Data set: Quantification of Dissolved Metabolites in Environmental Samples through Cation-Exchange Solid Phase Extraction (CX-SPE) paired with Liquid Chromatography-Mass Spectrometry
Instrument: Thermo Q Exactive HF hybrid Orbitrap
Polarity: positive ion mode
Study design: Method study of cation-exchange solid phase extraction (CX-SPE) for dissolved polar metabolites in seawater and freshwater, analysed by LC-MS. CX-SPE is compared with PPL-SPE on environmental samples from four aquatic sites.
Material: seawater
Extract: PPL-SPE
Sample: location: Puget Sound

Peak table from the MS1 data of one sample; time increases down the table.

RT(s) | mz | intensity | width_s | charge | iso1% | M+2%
275 | 438.193 | 3.0e4 | 29 | - | - | -
275 | 355.102 | 2.4e4 | 115 | - | - | -
275 | 137.082 | 2.3e4 | 44 | - | - | -
275 | 141.102 | 2.2e4 | 17 | - | - | -
275 | 182.118 | 2.1e4 | 7 | - | - | -
275 | 180.113 | 1.8e4 | 17 | - | - | -
275 | 309.144 | 1.8e4 | 10 | - | - | -
276 | 369.101 | 2.3e4 | 16 | - | - | -
277 | 207.124 | 2.8e4 | 245 | - | - | -
277 | 78.956 | 1.8e4 | 12 | - | - | -
277 | 406.056 | 2.0e4 | 23 | - | - | -
277 | 82.049 | 2.0e4 | 7 | - | - | -
277 | 102.055 | 1.9e4 | 6 | - | - | -
277 | 217.107 | 1.8e4 | 20 | - | - | -
277 | 226.211 | 1.7e4 | 19 | - | - | -
278 | 138.055 | 2.4e4 | 14 | - | - | -
278 | 251.055 | 2.3e4 | 36 | - | - | -
278 | 245.194 | 1.9e4 | 13 | - | - | -
278 | 121.076 | 1.8e4 | 35 | - | - | -
279 | 223.977 | 6.5e4 | 260 | - | - | -
279 | 405.135 | 4.5e4 | 25 | - | - | -
279 | 210.134 | 3.2e4 | 34 | - | - | -
279 | 179.118 | 2.8e4 | 184 | - | - | -
279 | 235.108 | 2.0e4 | 8 | - | - | -
279 | 180.159 | 2.0e4 | 15 | - | - | -
279 | 170.081 | 1.8e4 | 16 | - | - | -
279 | 184.097 | 1.7e4 | 11 | - | - | -
280 | 180.088 | 5.0e4 | 25 | - | - | -
280 | 126.077 | 3.6e4 | 86 | - | - | -
280 | 82.066 | 1.7e4 | 13 | - | - | -
281 | 195.076 | 2.3e4 | 52 | - | - | -
281 | 145.985 | 2.2e4 | 17 | - | - | -
281 | 283.165 | 2.1e4 | 21 | - | - | -
282 | 312.275 | 5.2e4 | 325 | - | - | -
282 | 339.264 | 3.7e4 | 32 | - | - | -
282 | 382.149 | 2.6e4 | 13 | - | - | -
282 | 177.113 | 2.0e4 | 18 | - | - | -
283 | 131.082 | 2.1e4 | 11 | - | - | -
284 | 238.093 | 5.3e4 | 24 | - | - | -
284 | 391.189 | 3.0e4 | 27 | - | - | -
284 | 111.081 | 2.3e4 | 7 | - | - | -
284 | 245.026 | 2.3e4 | 8 | - | - | -
284 | 708.511 | 2.2e4 | 36 | - | - | -
284 | 61.061 | 2.1e4 | 21 | - | - | -
284 | 295.129 | 1.9e4 | 8 | - | - | -
284 | 145.097 | 1.8e4 | 14 | - | - | -
284 | 289.248 | 1.7e4 | 15 | - | - | -
285 | 127.050 | 1.8e4 | 17 | - | - | -
285 | 259.165 | 1.8e4 | 10 | - | - | -
286 | 252.048 | 2.4e4 | 36 | - | - | -
286 | 251.054 | 1.9e4 | 18 | - | - | -
287 | 89.060 | 2.2e4 | 24 | - | - | -
287 | 167.118 | 1.9e4 | 9 | - | - | -
288 | 148.993 | 2.1e4 | 6 | - | - | -
288 | 149.014 | 2.0e4 | 11 | - | - | -
289 | 211.297 | 2.8e4 | 39 | - | - | -
289 | 86.097 | 1.7e4 | 20 | - | - | -
290 | 150.027 | 7.5e4 | 818 | - | - | -
290 | 246.243 | 4.7e4 | 302 | - | - | -
290 | 135.044 | 1.9e4 | 12 | - | - | -
290 | 439.211 | 1.9e4 | 24 | - | - | -
291 | 273.089 | 1.5e5 | 27 | 1 | 14 | -
291 | 404.032 | 6.5e4 | 10 | - | - | -
291 | 134.118 | 3.4e4 | 33 | - | - | -
291 | 615.120 | 3.4e4 | 7 | - | - | -
291 | 316.175 | 2.7e4 | 32 | - | - | -
291 | 680.994 | 2.4e4 | 36 | - | - | -
291 | 170.060 | 2.2e4 | 13 | - | - | -
291 | 234.185 | 2.1e4 | 68 | - | - | -
291 | 123.941 | 2.0e4 | 7 | - | - | -
291 | 403.233 | 1.7e4 | 11 | - | - | -
291 | 127.062 | 1.7e4 | 18 | - | - | -
291 | 164.067 | 1.7e4 | 12 | - | - | -
291 | 164.082 | 1.6e4 | 20 | - | - | -
292 | 180.109 | 1.7e5 | 12 | - | - | -
292 | 112.062 | 8.2e4 | 14 | - | - | -
292 | 530.143 | 7.0e4 | 13 | - | - | -
292 | 96.056 | 7.0e4 | 18 | - | - | -
292 | 193.133 | 6.8e4 | 308 | - | - | -
292 | 268.104 | 6.3e4 | 24 | - | - | -
292 | 120.056 | 3.7e4 | 28 | - | - | -
292 | 126.077 | 3.5e4 | 8 | - | - | -
292 | 192.945 | 3.1e4 | 7 | - | - | -
292 | 489.010 | 2.8e4 | 6 | - | - | -
292 | 108.045 | 2.7e4 | 9 | - | - | -
292 | 95.050 | 2.3e4 | 34 | - | - | -
292 | 106.065 | 2.3e4 | 19 | - | - | -
292 | 94.046 | 2.3e4 | 21 | - | - | -
292 | 422.202 | 1.9e4 | 11 | - | - | -
292 | 132.056 | 2.8e4 | 171 | - | - | -
292 | 358.234 | 2.4e4 | 67 | - | - | -
292 | 279.159 | 2.2e4 | 11 | - | - | -
292 | 381.109 | 2.1e4 | 23 | - | - | -
292 | 308.196 | 2.1e4 | 8 | - | - | -
292 | 297.192 | 1.9e4 | 7 | - | - | -
293 | 220.118 | 3.5e4 | 97 | - | - | -
293 | 144.081 | 2.8e4 | 18 | - | - | -
293 | 164.107 | 2.1e4 | 11 | - | - | -
293 | 141.066 | 1.8e4 | 22 | - | - | -
294 | 97.051 | 2.5e4 | 8 | - | - | -
294 | 137.082 | 2.3e4 | 24 | - | - | -
294 | 252.123 | 2.1e4 | 6 | - | - | -
294 | 105.070 | 1.8e4 | 14 | - | - | -
294 | 156.065 | 1.8e4 | 8 | - | - | -
294 | 251.985 | 1.7e4 | 17 | - | - | -
294 | 265.118 | 1.6e4 | 11 | - | - | -
295 | 166.080 | 1.3e5 | 27 | - | - | -
295 | 140.071 | 6.4e4 | 25 | - | - | -
295 | 240.142 | 2.5e4 | 74 | - | - | -
295 | 257.165 | 2.0e4 | 47 | - | - | -
295 | 288.144 | 2.0e4 | 20 | - | - | -
296 | 163.087 | 2.6e4 | 33 | - | - | -
296 | 151.032 | 2.5e4 | 57 | - | - | -
296 | 197.092 | 2.2e4 | 73 | - | - | -
296 | 236.128 | 1.9e4 | 18 | - | - | -
296 | 220.169 | 1.8e4 | 8 | - | - | -
296 | 243.134 | 1.8e4 | 24 | - | - | -
296 | 227.603 | 1.7e4 | 8 | - | - | -
297 | 297.160 | 3.4e4 | 261 | - | - | -
297 | 243.149 | 3.1e4 | 209 | - | - | -
297 | 89.060 | 1.9e4 | 5 | - | - | -
297 | 242.284 | 1.9e4 | 5 | - | - | -
297 | 82.049 | 1.7e4 | 7 | - | - | -
297 | 154.050 | 1.7e4 | 9 | - | - | -
297 | 193.159 | 1.7e4 | 13 | - | - | -
297 | 174.112 | 1.6e4 | 22 | - | - | -
297 | 102.055 | 1.6e4 | 6 | - | - | -
298 | 70.041 | 2.3e4 | 14 | - | - | -
298 | 309.145 | 1.9e4 | 24 | - | - | -
300 | 103.055 | 5.5e4 | 17 | - | - | -
300 | 195.088 | 2.2e4 | 72 | - | - | -
300 | 172.133 | 1.6e4 | 7 | - | - | -
301 | 176.092 | 5.3e4 | 33 | - | - | -
301 | 708.511 | 1.8e4 | 15 | - | - | -
302 | 149.060 | 2.7e4 | 88 | - | - | -
303 | 141.047 | 2.8e4 | 29 | - | - | -
303 | 615.261 | 2.5e4 | 55 | - | - | -
303 | 110.097 | 2.5e4 | 16 | - | - | -
303 | 196.097 | 2.0e4 | 27 | - | - | -
303 | 152.107 | 1.7e4 | 9 | - | - | -
304 | 135.097 | 1.0e5 | 19 | - | - | -
304 | 181.102 | 5.8e4 | 14 | - | - | -
304 | 524.215 | 2.0e4 | 19 | - | - | -
305 | 151.091 | 3.4e4 | 30 | - | - | -
305 | 140.107 | 2.9e4 | 51 | - | - | -
305 | 151.061 | 2.3e4 | 21 | - | - | -
305 | 298.176 | 2.2e4 | 89 | - | - | -
305 | 406.203 | 1.9e4 | 15 | - | - | -
305 | 119.086 | 1.8e4 | 9 | - | - | -
305 | 254.139 | 1.6e4 | 7 | - | - | -
306 | 134.090 | 2.8e4 | 12 | - | - | -
306 | 251.985 | 1.8e4 | 8 | - | - | -
307 | 96.045 | 1.3e5 | 21 | - | - | -
307 | 445.383 | 5.3e4 | 352 | - | - | -
307 | 91.042 | 2.5e4 | 61 | - | - | -
307 | 210.185 | 2.5e4 | 121 | - | - | -
307 | 224.092 | 2.1e4 | 11 | - | - | -
307 | 121.076 | 2.1e4 | 19 | - | - | -
307 | 108.045 | 1.7e4 | 4 | - | - | -
307 | 318.155 | 1.7e4 | 14 | - | - | -
307 | 267.134 | 1.7e4 | 14 | - | - | -
308 | 155.087 | 2.0e4 | 26 | - | - | -
308 | 164.118 | 1.7e4 | 14 | - | - | -
308 | 384.222 | 6.1e4 | 269 | - | - | -
308 | 167.089 | 4.4e4 | 17 | - | - | -
308 | 127.125 | 4.0e4 | 18 | - | - | -
308 | 354.336 | 2.3e4 | 21 | - | - | -
308 | 381.109 | 2.2e4 | 11 | - | - | -
308 | 218.211 | 2.0e4 | 8 | - | - | -
308 | 137.065 | 1.9e4 | 9 | - | - | -
308 | 177.113 | 1.9e4 | 14 | - | - | -
308 | 371.229 | 1.9e4 | 9 | - | - | -
308 | 310.310 | 1.7e4 | 10 | - | - | -
308 | 261.121 | 1.6e4 | 4 | - | - | -
308 | 354.051 | 1.6e4 | 10 | - | - | -
308 | 204.124 | 1.6e4 | 6 | - | - | -
308 | 78.956 | 1.6e4 | 12 | - | - | -
309 | 152.071 | 5.1e4 | 24 | - | - | -
309 | 391.189 | 2.9e4 | 61 | - | - | -
309 | 173.130 | 2.9e4 | 9 | - | - | -
309 | 97.065 | 2.6e4 | 51 | - | - | -
309 | 244.118 | 2.1e4 | 20 | - | - | -
309 | 227.602 | 2.0e4 | 9 | - | - | -
309 | 382.200 | 2.0e4 | 7 | - | - | -
309 | 188.128 | 1.8e4 | 12 | - | - | -
309 | 135.044 | 1.7e4 | 8 | - | - | -
310 | 170.081 | 7.6e4 | 22 | - | - | -
310 | 279.159 | 1.8e4 | 7 | - | - | -
310 | 164.107 | 1.7e4 | 13 | - | - | -
311 | 128.131 | 1.7e5 | 19 | - | - | -
311 | 216.095 | 2.2e4 | 23 | - | - | -
311 | 213.160 | 2.2e4 | 8 | - | - | -
311 | 126.055 | 2.2e4 | 31 | - | - | -
311 | 198.112 | 2.0e4 | 55 | - | - | -
311 | 265.118 | 1.8e4 | 12 | - | - | -
311 | 422.202 | 1.7e4 | 7 | - | - | -
312 | 369.101 | 2.3e4 | 9 | - | - | -
312 | 164.093 | 2.0e4 | 35 | - | - | -
313 | 82.053 | 1.8e4 | 9 | - | - | -
314 | 213.094 | 1.1e5 | 18 | - | - | -
